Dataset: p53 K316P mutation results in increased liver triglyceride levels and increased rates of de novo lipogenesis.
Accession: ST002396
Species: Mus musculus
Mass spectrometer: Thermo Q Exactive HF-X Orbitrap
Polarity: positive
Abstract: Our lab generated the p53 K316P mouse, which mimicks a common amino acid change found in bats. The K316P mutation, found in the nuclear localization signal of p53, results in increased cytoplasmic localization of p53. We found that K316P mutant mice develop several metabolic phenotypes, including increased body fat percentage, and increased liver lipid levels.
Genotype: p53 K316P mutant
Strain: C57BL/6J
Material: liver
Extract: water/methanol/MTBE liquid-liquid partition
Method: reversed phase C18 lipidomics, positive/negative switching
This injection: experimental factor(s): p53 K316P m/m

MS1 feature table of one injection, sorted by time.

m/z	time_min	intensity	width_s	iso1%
899.843	15.53	4.4e6	8	-
1183.058	15.53	4.0e6	17	73
675.630	15.53	3.4e6	9	41
810.755	15.53	1.6e6	121	-
974.951	15.53	1.4e6	7	-
521.457	15.53	1.4e6	85	-
1683.245	15.53	1.2e6	74	-
1804.511	15.53	1.1e6	7	138
890.855	15.55	2.2e7	10	68
869.794	15.55	1.8e7	7	60
617.587	15.55	1.6e7	11	49
537.524	15.55	9.1e6	8	37
740.677	15.55	7.9e6	145	-
847.813	15.55	7.0e6	7	60
948.935	15.55	2.9e6	5	70
806.570	15.55	2.8e6	140	-
846.826	15.55	1.9e6	8	-
812.548	15.55	1.3e6	85	-
750.559	15.55	1.1e6	76	-
1210.078	15.55	1.1e6	11	-
593.586	15.58	2.5e7	8	45
1010.910	15.58	2.1e7	23	71
838.823	15.58	1.2e7	5	59
894.849	15.58	8.9e6	8	53
843.779	15.58	8.6e6	5	52
993.896	15.58	2.8e6	11	-
999.915	15.58	2.8e6	15	-
821.797	15.58	2.8e6	5	-
884.845	15.58	2.5e6	7	-
783.574	15.58	2.1e6	139	-
1015.866	15.58	2.1e6	21	55
808.740	15.58	1.1e6	59	-
701.645	15.58	8.4e5	8	-
765.578	15.58	8.4e5	11	-
994.921	15.60	2.0e6	12	-
712.646	15.60	1.0e6	120	-
1012.927	15.62	2.3e7	14	65
741.681	15.62	4.2e6	147	-
713.646	15.62	3.4e6	8	45
369.429	15.62	3.0e6	150	-
715.660	15.62	2.3e6	14	49
1017.883	15.62	1.8e6	12	63
889.805	15.62	1.2e6	21	-
812.612	15.62	1.1e6	86	-
695.635	15.62	1.0e6	7	-
933.790	15.62	9.6e5	26	-
968.907	15.64	4.4e6	14	63
951.875	15.64	2.2e6	11	66
787.605	15.64	2.1e6	121	-
1097.018	15.64	1.6e6	7	81
1406.224	15.64	1.3e6	5	91
549.561	15.64	1.2e6	10	-
815.702	15.64	9.5e5	73	-
820.814	15.64	9.0e5	7	-
1024.926	15.67	1.1e6	23	-
1115.032	15.67	9.2e5	8	100
509.457	15.67	9.0e5	99	-
973.852	15.67	8.4e5	8	-
663.337	15.67	7.5e5	12	-
592.540	15.67	6.2e5	10	-
965.852	15.69	2.2e7	10	64
1127.063	15.69	1.5e7	6	86
991.867	15.69	1.1e7	11	72
955.809	15.69	7.8e6	7	63
1004.959	15.69	7.3e6	7	57
942.890	15.69	7.2e6	18	69
1044.991	15.69	7.1e6	10	75
981.825	15.69	6.7e6	10	71
1030.975	15.69	6.4e6	10	78
1007.841	15.69	4.7e6	11	68
925.861	15.69	4.4e6	7	51
1071.007	15.69	3.6e6	11	77
1056.991	15.69	2.8e6	12	69
995.922	15.69	2.3e6	5	-
669.618	15.69	2.2e6	14	35
1110.035	15.69	1.9e6	6	-
947.840	15.69	1.5e6	10	-
565.520	15.69	1.4e6	49	-
642.592	15.69	1.0e6	6	-
1503.256	15.69	1.0e6	12	-
551.540	15.69	9.8e5	8	-
1003.947	15.69	9.1e5	6	-
892.830	15.69	7.8e5	6	-
939.836	15.71	2.5e7	7	67
689.644	15.71	2.3e7	7	43
688.633	15.71	1.8e7	11	-
1018.975	15.71	7.7e6	7	69
1185.071	15.71	2.3e6	23	81
885.788	15.71	1.6e6	16	-
1477.241	15.71	1.3e6	19	85
605.586	15.71	1.3e6	6	-
1211.089	15.71	1.1e6	16	66
785.588	15.71	9.0e5	65	-
311.127	15.71	8.5e5	115	-
892.741	15.71	8.1e5	47	-
358.368	15.71	7.6e5	121	-
280.097	15.71	7.4e5	16	-
913.820	15.74	5.4e6	7	67
1479.272	15.74	4.5e6	9	98
579.572	15.74	4.0e6	10	40
1453.239	15.74	2.5e6	8	67
992.957	15.74	2.0e6	7	-
978.942	15.74	1.6e6	7	-
607.601	15.74	1.4e6	11	-
1427.224	15.74	1.2e6	7	-
1164.015	15.74	1.2e6	8	-
1061.022	15.74	8.3e5	9	-
1167.064	15.74	8.1e5	12	-
813.687	15.74	7.1e5	93	-
548.477	15.74	6.2e5	11	-
1133.043	15.76	7.4e6	9	81
1159.059	15.76	6.5e6	11	87
1142.049	15.76	1.4e6	7	-
1035.006	15.76	1.2e6	7	76
1137.998	15.76	1.2e6	8	-
1141.050	15.76	1.2e6	7	-
831.744	15.76	1.0e6	11	82
284.331	15.76	1.0e6	134	-
1840.022	15.76	9.8e5	5	123
1026.940	15.76	9.7e5	15	-
864.800	15.76	8.1e5	45	-
860.844	15.78	3.0e6	9	62
561.561	15.78	2.9e6	9	48
662.718	15.78	2.5e6	5	-
1107.028	15.78	1.9e6	8	69
833.760	15.78	1.8e6	8	-
886.861	15.78	1.5e6	7	-
1064.956	15.78	1.2e6	20	-
589.593	15.78	1.0e6	7	-
324.326	15.78	1.0e6	126	-
865.803	15.78	9.2e5	15	-
226.217	15.78	6.4e5	112	-
645.619	15.81	1.1e7	9	49
834.828	15.81	3.8e6	8	64
673.650	15.81	3.4e6	9	51
970.922	15.81	2.9e6	7	65
839.787	15.81	1.1e6	9	-
1439.225	15.81	8.8e5	5	-
399.359	15.81	6.9e5	107	-
1038.942	15.82	4.5e6	20	67
901.860	15.82	3.4e6	9	-
535.546	15.82	3.4e6	8	41
671.634	15.82	2.8e6	8	52
1002.988	15.82	2.0e6	7	66
332.331	15.82	1.1e6	135	-
563.577	15.82	1.0e6	8	-
644.607	15.82	8.5e5	8	-
738.661	15.82	6.1e5	102	-
918.887	15.85	2.2e7	8	67
974.912	15.85	1.3e7	11	69
944.905	15.85	7.7e6	8	76
923.841	15.85	7.2e6	8	60
675.629	15.85	5.2e6	11	43
808.812	15.85	1.9e6	7	-
927.875	15.85	1.8e6	11	-
949.856	15.85	1.7e6	8	65
784.584	15.85	1.7e6	139	-
891.821	15.85	8.3e5	30	-
683.601	15.85	6.8e5	20	-
792.709	15.85	6.0e5	100	-
948.896	15.87	1.3e7	11	62
647.634	15.87	9.7e6	8	53
1000.927	15.87	6.0e6	14	72
1090.957	15.87	1.5e6	7	77
979.860	15.87	1.2e6	26	-
1463.255	15.87	1.1e6	7	-
703.661	15.87	9.3e5	11	-
1065.962	15.87	8.2e5	13	-
355.285	15.87	8.0e5	114	-
1462.256	15.87	6.5e5	5	-
892.871	15.89	1.9e7	7	62
565.556	15.89	1.7e7	8	44
897.826	15.89	8.2e6	7	52
922.879	15.89	5.1e6	11	54
649.614	15.89	3.1e6	11	46
976.967	15.89	1.8e6	6	57
913.800	15.89	1.7e6	6	-
1407.238	15.89	1.6e6	10	99
848.840	15.89	1.4e6	11	-
701.645	15.89	1.3e6	11	53
575.574	15.89	1.2e6	10	-
1433.254	15.89	1.1e6	7	74
656.584	15.89	9.3e5	104	-
678.647	15.89	8.8e5	29	-
356.389	15.89	6.7e5	7	-
241.236	15.89	6.7e5	10	-
244.291	15.89	6.0e5	119	-
866.856	15.91	6.5e6	7	66
871.810	15.91	3.8e6	7	-
549.561	15.91	1.3e6	11	-
1357.222	15.91	1.2e6	8	116
537.525	15.91	1.1e6	8	-
822.826	15.91	8.8e5	8	-
912.878	15.91	7.2e5	12	-
904.694	15.91	6.9e5	103	-
715.661	15.94	3.3e6	13	60
1091.032	15.94	2.6e6	7	80
1383.236	15.94	2.0e6	11	88
1117.048	15.94	1.3e6	10	89
1506.276	15.94	1.1e6	15	-
